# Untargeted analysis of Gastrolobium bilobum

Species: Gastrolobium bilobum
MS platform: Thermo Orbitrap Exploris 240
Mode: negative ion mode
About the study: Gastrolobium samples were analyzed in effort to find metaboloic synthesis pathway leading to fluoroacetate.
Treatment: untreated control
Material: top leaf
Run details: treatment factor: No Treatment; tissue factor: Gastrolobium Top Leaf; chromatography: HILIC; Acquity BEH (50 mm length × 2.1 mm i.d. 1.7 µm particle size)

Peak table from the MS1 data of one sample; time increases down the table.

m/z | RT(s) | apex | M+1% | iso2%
226.8693 | 27 | 8.2e4 | - | -
135.8948 | 27 | 8.1e4 | - | -
333.8993 | 27 | 6.6e4 | - | -
62.9926 | 27 | 1.5e5 | - | -
246.9273 | 27 | 1.2e5 | - | -
645.1205 | 27 | 9.6e4 | - | -
253.8886 | 27 | 8.5e4 | - | -
331.9223 | 27 | 8.1e4 | - | -
186.9059 | 27 | 2.9e5 | - | -
159.9191 | 27 | 2.4e5 | - | -
224.8712 | 27 | 1.3e5 | - | -
251.8897 | 27 | 1.2e5 | - | -
220.9272 | 27 | 1.1e5 | - | -
169.0214 | 27 | 1.5e5 | - | -
209.9490 | 27 | 1.2e5 | - | -
252.9161 | 27 | 1.0e5 | - | -
416.8195 | 27 | 8.4e4 | - | -
320.0735 | 27 | 7.3e4 | - | -
184.0324 | 27 | 1.1e5 | - | -
148.9702 | 27 | 1.1e5 | - | -
219.0146 | 27 | 7.0e4 | - | -
222.8741 | 27 | 1.6e5 | - | -
233.8784 | 27 | 1.4e5 | - | -
227.0602 | 27 | 1.4e5 | - | -
348.8693 | 27 | 9.2e4 | - | -
344.9793 | 27 | 8.4e4 | - | -
332.8840 | 27 | 8.2e4 | - | -
288.9113 | 27 | 2.3e5 | - | -
204.9319 | 27 | 1.1e5 | - | -
351.8607 | 27 | 1.1e5 | - | -
243.8829 | 28 | 1.7e5 | - | -
294.0467 | 28 | 2.1e5 | - | -
396.1509 | 28 | 1.8e5 | - | -
261.8745 | 28 | 1.6e5 | - | -
103.9207 | 28 | 1.5e5 | - | -
68.0016 | 28 | 1.2e5 | - | -
385.8477 | 28 | 1.2e5 | - | -
373.8086 | 28 | 1.0e5 | - | -
319.8888 | 28 | 9.4e4 | - | -
204.0855 | 28 | 7.6e4 | - | -
241.9118 | 28 | 4.8e5 | - | -
191.0561 | 28 | 1.7e5 | - | -
317.9265 | 28 | 8.4e4 | - | -
191.0199 | 28 | 6.2e4 | - | -
259.8777 | 28 | 4.0e5 | - | -
237.8865 | 28 | 1.1e5 | - | -
187.0612 | 28 | 1.0e5 | - | -
273.8835 | 28 | 4.2e5 | - | -
283.9023 | 28 | 1.2e5 | - | -
60.4752 | 28 | 9.5e4 | - | -
226.8696 | 28 | 8.0e4 | - | -
98.9390 | 28 | 7.9e4 | - | -
190.9164 | 28 | 7.8e4 | - | -
231.9432 | 28 | 5.6e5 | - | -
194.9058 | 28 | 2.9e5 | - | -
226.9092 | 28 | 1.4e5 | - | -
219.9190 | 28 | 1.2e5 | - | -
192.9193 | 28 | 1.1e5 | - | -
250.0567 | 28 | 7.6e4 | - | -
103.9203 | 29 | 1.4e5 | - | -
93.0206 | 29 | 1.3e5 | - | -
331.9222 | 29 | 1.1e5 | - | -
284.9012 | 29 | 1.0e5 | - | -
326.1092 | 29 | 8.9e4 | - | -
163.9289 | 29 | 7.6e4 | - | -
149.9135 | 29 | 3.1e5 | - | -
194.0939 | 29 | 7.4e4 | - | -
254.0519 | 29 | 5.8e4 | - | -
382.8395 | 29 | 2.5e5 | - | -
145.9189 | 29 | 7.0e4 | - | -
299.8924 | 29 | 4.0e5 | - | -
278.0680 | 29 | 1.6e5 | - | -
227.0600 | 29 | 1.5e5 | - | -
431.1921 | 29 | 1.2e5 | - | -
229.9372 | 29 | 9.2e4 | - | -
333.8995 | 29 | 7.3e4 | - | -
449.1858 | 29 | 3.2e5 | - | -
301.8913 | 29 | 9.8e4 | - | -
310.8599 | 29 | 6.1e4 | - | -
193.0904 | 29 | 7.0e5 | - | -
93.0079 | 29 | 4.4e5 | - | -
115.9208 | 29 | 2.2e5 | - | -
163.9120 | 29 | 1.7e5 | - | -
244.9854 | 29 | 8.3e4 | - | -
283.9888 | 29 | 8.2e4 | - | -
162.9138 | 29 | 5.3e5 | 10 | -
258.9017 | 29 | 2.4e5 | - | -
243.8831 | 29 | 1.6e5 | - | -
207.9064 | 29 | 1.4e5 | - | -
360.9155 | 29 | 8.0e4 | - | -
142.9290 | 29 | 5.8e4 | - | -
249.9223 | 30 | 1.9e5 | - | -
402.8378 | 30 | 1.4e5 | - | -
279.9275 | 30 | 1.1e5 | - | -
60.4751 | 30 | 8.6e4 | - | -
420.1510 | 30 | 7.6e4 | - | -
239.9104 | 30 | 5.6e4 | - | -
419.9855 | 30 | 9.7e4 | - | -
394.1719 | 30 | 3.7e5 | 25 | -
212.9108 | 30 | 1.3e5 | - | -
433.2079 | 30 | 1.1e5 | - | -
348.8690 | 30 | 8.9e4 | - | -
294.9381 | 30 | 7.4e4 | - | -
287.0885 | 30 | 4.9e5 | - | -
242.9066 | 30 | 8.9e4 | - | -
405.0372 | 30 | 1.4e5 | - | -
432.1878 | 30 | 1.0e5 | - | -
225.8699 | 30 | 6.8e4 | - | -
467.9745 | 30 | 1.5e5 | - | -
290.0701 | 30 | 1.2e5 | - | -
163.8974 | 30 | 8.8e4 | - | -
400.1181 | 30 | 8.4e4 | - | -
146.9694 | 30 | 7.4e4 | - | -
247.9175 | 30 | 2.9e5 | - | -
390.1042 | 30 | 1.5e5 | - | -
227.0587 | 30 | 1.4e5 | - | -
236.9526 | 30 | 8.3e4 | - | -
254.0518 | 30 | 8.2e4 | - | -
250.8987 | 30 | 7.3e4 | - | -
163.9288 | 30 | 6.0e4 | - | -
183.0371 | 31 | 6.8e5 | - | -
134.8947 | 31 | 4.0e5 | - | -
376.0884 | 31 | 2.0e5 | - | -
232.8587 | 31 | 9.9e4 | - | -
350.0517 | 31 | 9.2e4 | - | -
60.4751 | 31 | 8.2e4 | - | -
309.8601 | 31 | 6.1e5 | - | -
103.9209 | 31 | 1.3e5 | - | -
504.1720 | 31 | 1.1e5 | - | -
241.0830 | 31 | 1.0e5 | - | -
201.9061 | 31 | 9.3e4 | - | -
352.9920 | 31 | 9.1e4 | - | -
99.9258 | 31 | 8.6e4 | - | -
246.8643 | 31 | 8.4e4 | - | -
158.9934 | 31 | 5.9e4 | - | -
268.0148 | 31 | 5.6e4 | - | -
263.0158 | 31 | 5.2e5 | 11 | -
346.0780 | 31 | 5.0e5 | 20 | -
448.1097 | 31 | 1.5e5 | - | -
226.8694 | 31 | 9.1e4 | - | -
249.8488 | 31 | 5.6e5 | - | -
251.8458 | 31 | 4.0e5 | - | -
294.0765 | 31 | 2.5e5 | - | -
434.2029 | 31 | 1.9e5 | - | -
136.8917 | 31 | 1.6e5 | - | -
316.9207 | 31 | 1.5e5 | - | -
227.0538 | 31 | 9.8e4 | - | -
231.0370 | 31 | 9.7e4 | - | -
66.0098 | 31 | 9.3e4 | - | -
204.0855 | 31 | 8.9e4 | - | -
201.0768 | 31 | 7.1e4 | - | -
283.9888 | 31 | 6.1e4 | - | -
263.8900 | 31 | 1.5e5 | - | -
294.0468 | 31 | 1.4e5 | - | -
226.8240 | 31 | 1.1e5 | - | -
234.8556 | 31 | 5.8e4 | - | -
222.8299 | 31 | 2.9e5 | - | -
282.8411 | 31 | 1.8e5 | - | -
329.0878 | 31 | 1.4e5 | - | -
224.8270 | 32 | 2.8e5 | - | -
116.0353 | 32 | 1.7e5 | - | -
168.8871 | 32 | 1.3e5 | - | -
284.8380 | 32 | 1.2e5 | - | -
168.0666 | 32 | 7.3e4 | - | -
383.8475 | 32 | 7.1e4 | - | -
197.8522 | 32 | 7.1e4 | - | -
142.9290 | 32 | 7.0e4 | - | -
203.0496 | 32 | 5.2e5 | - | -
257.8192 | 32 | 5.1e5 | - | -
352.0676 | 32 | 3.8e5 | 20 | -
212.8847 | 32 | 2.8e5 | - | -
261.8924 | 32 | 1.8e5 | - | -
195.8109 | 32 | 1.4e5 | - | -
195.8553 | 32 | 6.5e4 | - | -
202.0729 | 32 | 5.5e4 | - | -
186.8976 | 32 | 2.0e5 | - | -
266.0452 | 32 | 2.0e5 | - | -
213.8836 | 32 | 1.7e5 | - | -
297.8692 | 32 | 1.5e5 | - | -
299.8662 | 32 | 1.4e5 | - | -
157.0507 | 32 | 7.4e4 | - | -
188.8947 | 32 | 6.8e4 | - | -
168.0415 | 32 | 6.6e4 | - | -
316.7391 | 32 | 6.5e4 | - | -
301.8631 | 32 | 6.1e4 | - | -
197.8080 | 32 | 2.0e5 | - | -
366.8572 | 32 | 9.5e4 | - | -
134.8651 | 32 | 8.0e4 | - | -
155.8657 | 32 | 6.6e4 | - | -
289.0718 | 32 | 3.0e5 | - | -
199.8050 | 32 | 8.6e4 | - | -
417.2131 | 32 | 8.6e4 | - | -
153.8686 | 32 | 7.6e4 | - | -
145.0506 | 32 | 5.8e5 | 9 | -
255.8222 | 32 | 5.0e5 | - | -
355.1036 | 33 | 3.2e5 | 21 | -
419.1025 | 33 | 1.3e5 | - | -
292.8963 | 33 | 8.8e4 | - | -
316.9093 | 33 | 8.7e4 | - | -
244.9757 | 33 | 7.6e4 | - | -
304.1033 | 33 | 1.4e5 | - | -
241.1082 | 33 | 1.4e5 | - | -
335.0773 | 33 | 1.3e5 | - | -
189.0405 | 33 | 8.7e4 | - | -
141.8682 | 33 | 5.4e4 | - | -
259.8161 | 33 | 1.7e5 | - | -
229.9010 | 33 | 1.1e5 | - | -
239.0925 | 33 | 1.8e5 | - | -
302.0882 | 33 | 1.0e5 | - | -
196.8533 | 33 | 9.2e4 | - | -
129.9364 | 34 | 1.2e5 | - | -
185.8657 | 34 | 7.8e4 | - | -
194.8557 | 34 | 9.3e4 | - | -
175.9812 | 34 | 9.2e4 | - | -
432.1956 | 34 | 7.1e4 | - | -
275.9061 | 34 | 6.6e4 | - | -
191.8551 | 34 | 1.4e5 | - | -
357.0980 | 34 | 9.0e4 | - | -
431.1923 | 34 | 3.2e5 | - | -
171.9469 | 34 | 6.7e4 | - | -
197.8898 | 34 | 1.3e5 | - | -
314.0131 | 34 | 9.1e4 | - | -
211.0613 | 34 | 7.0e4 | - | -
171.8315 | 34 | 5.9e4 | - | -
274.0569 | 35 | 1.3e5 | - | -
197.9632 | 35 | 1.2e5 | - | -
136.8629 | 35 | 6.6e4 | - | -
305.0127 | 35 | 6.4e4 | - | -
287.0020 | 35 | 1.3e5 | - | -
169.8341 | 35 | 8.7e4 | - | -
167.8367 | 35 | 7.1e4 | - | -
151.0070 | 35 | 5.4e4 | - | -
389.1355 | 35 | 1.3e5 | - | -
447.0934 | 35 | 2.5e5 | - | -
510.0889 | 35 | 1.4e5 | 28 | -
264.9533 | 35 | 6.5e4 | - | -
132.8679 | 35 | 1.8e5 | - | -
253.0314 | 35 | 1.4e5 | - | -
126.9359 | 35 | 1.2e5 | - | -
421.1637 | 35 | 9.5e4 | - | -
236.0412 | 35 | 8.9e4 | - | -
382.1618 | 35 | 1.5e5 | - | -
134.8652 | 35 | 1.5e5 | - | -
267.0875 | 35 | 1.3e5 | - | -
129.9758 | 35 | 1.3e5 | - | -
143.0350 | 35 | 1.1e5 | - | -
447.1343 | 35 | 8.8e4 | - | -
128.9329 | 35 | 7.5e4 | - | -
101.0244 | 35 | 6.4e4 | - | -
68.9958 | 36 | 1.9e5 | - | -
396.1511 | 36 | 1.2e5 | - | -
99.0451 | 36 | 7.7e4 | - | -
221.9638 | 36 | 7.1e4 | - | -
248.9634 | 36 | 6.6e4 | - | -
173.0819 | 36 | 6.6e4 | - | -
255.0640 | 36 | 5.9e4 | - | -
349.0929 | 36 | 5.8e4 | - | -
173.0455 | 36 | 2.5e5 | - | -
235.0208 | 36 | 1.4e5 | - | -
192.9287 | 36 | 9.8e4 | - | -
82.9719 | 36 | 7.5e4 | - | -
102.9488 | 36 | 7.0e4 | - | -
193.0354 | 36 | 6.5e4 | - | -
174.9626 | 36 | 6.5e4 | - | -
213.0770 | 36 | 5.8e4 | - | -
191.0733 | 36 | 6.4e5 | 7 | -
185.0819 | 36 | 5.4e5 | 11 | -
89.0244 | 36 | 4.6e5 | - | -
171.0663 | 36 | 4.5e5 | 11 | -
280.1038 | 36 | 4.0e5 | 12 | -
311.1687 | 36 | 2.2e5 | 18 | -
189.0768 | 36 | 1.9e5 | - | -
147.0663 | 36 | 1.5e5 | - | -
319.1663 | 36 | 1.3e5 | - | -
62.9854 | 36 | 8.4e4 | - | -
98.9392 | 36 | 7.0e4 | - | -
187.0976 | 36 | 7.0e4 | - | -
245.9838 | 36 | 7.0e4 | - | -
231.0275 | 36 | 6.1e4 | - | -
265.1479 | 36 | 5.4e4 | - | -
187.9418 | 36 | 6.3e5 | - | -
173.9626 | 36 | 5.8e5 | - | -
247.9630 | 36 | 5.6e5 | - | -
157.9677 | 36 | 3.6e5 | - | -
187.0612 | 36 | 3.6e5 | - | -
235.9261 | 36 | 2.8e5 | - | -
201.9575 | 36 | 2.8e5 | - | -
129.0193 | 36 | 2.0e5 | - | -
325.1844 | 36 | 1.9e5 | 18 | -
80.9748 | 36 | 1.7e5 | - | -
208.9858 | 36 | 1.5e5 | - | -
190.0767 | 36 | 1.3e5 | - | -
63.9926 | 36 | 1.2e5 | - | -
161.0456 | 36 | 1.1e5 | - | -
215.0926 | 36 | 1.1e5 | - | -
214.1085 | 36 | 9.8e4 | - | -
344.9790 | 36 | 9.8e4 | - | -
57.9757 | 36 | 7.2e4 | - | -
246.0049 | 36 | 6.2e4 | - | -
118.9926 | 36 | 3.4e5 | - | -
190.9653 | 36 | 3.3e5 | - | -
233.9295 | 36 | 1.8e5 | - | -
201.0769 | 36 | 1.1e5 | - | -
297.1531 | 36 | 1.0e5 | 22 | -
165.0227 | 36 | 1.0e5 | - | -
87.0087 | 36 | 9.0e4 | - | -
317.0330 | 36 | 6.8e4 | - | -
185.9474 | 36 | 5.5e4 | - | -
146.9386 | 36 | 4.4e5 | - | -
185.9625 | 36 | 2.6e5 | - | -
174.0594 | 36 | 2.2e5 | - | -
212.9792 | 36 | 1.6e5 | - | -
318.9798 | 36 | 1.5e5 | - | -
258.9159 | 36 | 1.3e5 | - | -
293.1762 | 36 | 8.9e4 | - | -
75.0087 | 36 | 8.7e4 | - | -
237.0083 | 36 | 6.9e4 | - | -
285.9085 | 36 | 6.1e4 | - | -
218.0306 | 36 | 5.8e4 | - | -
188.9497 | 36 | 5.6e4 | - | -
129.0557 | 37 | 2.2e5 | - | -
160.8420 | 37 | 1.8e5 | - | -
404.1198 | 37 | 1.7e5 | - | -
200.0199 | 37 | 1.3e5 | - | -
335.8909 | 37 | 6.7e4 | - | -
210.9830 | 37 | 5.8e4 | - | -
232.9313 | 37 | 6.7e5 | - | -
433.2082 | 37 | 3.6e5 | - | -
507.1144 | 37 | 2.5e5 | 27 | -
423.1790 | 37 | 1.0e5 | 30 | 35
164.8362 | 37 | 9.0e4 | - | -
188.9331 | 37 | 8.7e4 | - | -
570.1099 | 37 | 7.4e4 | - | -
103.0401 | 37 | 6.4e4 | - | -
117.0194 | 37 | 6.2e4 | - | -
450.1984 | 37 | 6.8e5 | 23 | -
229.9372 | 37 | 3.4e5 | - | -
101.9338 | 37 | 1.3e5 | - | -
371.0985 | 37 | 1.0e5 | - | -
294.0765 | 37 | 9.5e4 | - | -
252.0474 | 37 | 6.4e4 | - | -
202.0727 | 37 | 5.8e4 | - | -
231.0809 | 37 | 3.3e5 | - | -
387.1297 | 37 | 1.0e5 | - | -
168.9894 | 37 | 9.0e4 | - | -
102.9488 | 37 | 8.1e4 | - | -
144.9918 | 37 | 5.6e4 | - | -
133.9918 | 37 | 6.6e4 | - | -
233.9365 | 37 | 1.2e5 | - | -
434.2118 | 37 | 8.0e4 | - | -
286.0714 | 38 | 1.2e5 | - | -
361.0698 | 38 | 6.3e4 | - | -
249.9423 | 38 | 6.2e4 | - | -
300.1088 | 38 | 6.0e4 | - | -
313.0902 | 38 | 8.8e4 | - | -
296.1001 | 38 | 4.0e5 | 15 | -
170.0459 | 38 | 8.9e4 | - | -
53.0119 | 38 | 1.7e5 | - | -
339.8384 | 38 | 6.7e4 | - | -
227.0541 | 38 | 3.4e5 | - | -
215.0561 | 38 | 1.9e5 | - | -
227.0621 | 38 | 1.2e5 | - | -
175.9812 | 39 | 8.6e4 | - | -
102.0196 | 39 | 2.1e5 | - | -
394.1719 | 39 | 1.6e5 | 25 | -
377.1819 | 39 | 1.3e5 | - | -
53.0119 | 39 | 2.5e5 | - | -
244.0075 | 39 | 7.4e4 | - | -
319.0673 | 39 | 1.2e5 | - | -
213.8797 | 39 | 7.4e4 | - | -
222.0256 | 39 | 4.4e5 | 8 | -
258.9550 | 39 | 7.1e4 | - | -
236.9529 | 39 | 5.8e4 | - | -
93.0079 | 40 | 3.9e5 | - | -
273.0228 | 40 | 3.4e5 | 10 | -
323.0197 | 40 | 9.2e4 | - | -
97.0294 | 40 | 2.1e5 | - | -
351.0571 | 40 | 9.3e4 | - | -
561.0651 | 40 | 7.0e4 | - | -
241.9524 | 40 | 6.6e4 | - | -
376.0885 | 40 | 7.0e4 | - | -
60.0115 | 40 | 5.7e4 | - | -
160.0333 | 40 | 1.1e5 | - | -
337.0778 | 40 | 9.0e4 | - | -
132.0302 | 40 | 1.3e5 | - | -
513.0808 | 40 | 1.0e5 | - | -
541.1030 | 40 | 4.4e5 | - | -
562.0817 | 40 | 6.9e4 | - | -
240.0361 | 41 | 5.5e5 | 7 | -
325.0930 | 41 | 2.0e5 | 19 | -
129.9364 | 41 | 1.5e5 | - | -
227.0591 | 41 | 5.4e4 | - | -
542.1063 | 41 | 1.2e5 | - | -
213.0171 | 41 | 1.2e5 | - | -
53.1234 | 41 | 8.2e4 | - | -
232.1191 | 41 | 6.8e4 | - | -
390.8705 | 41 | 6.6e4 | - | -
546.0948 | 41 | 6.1e4 | - | -
53.0120 | 41 | 3.8e5 | - | -
173.9262 | 41 | 3.3e5 | - | -
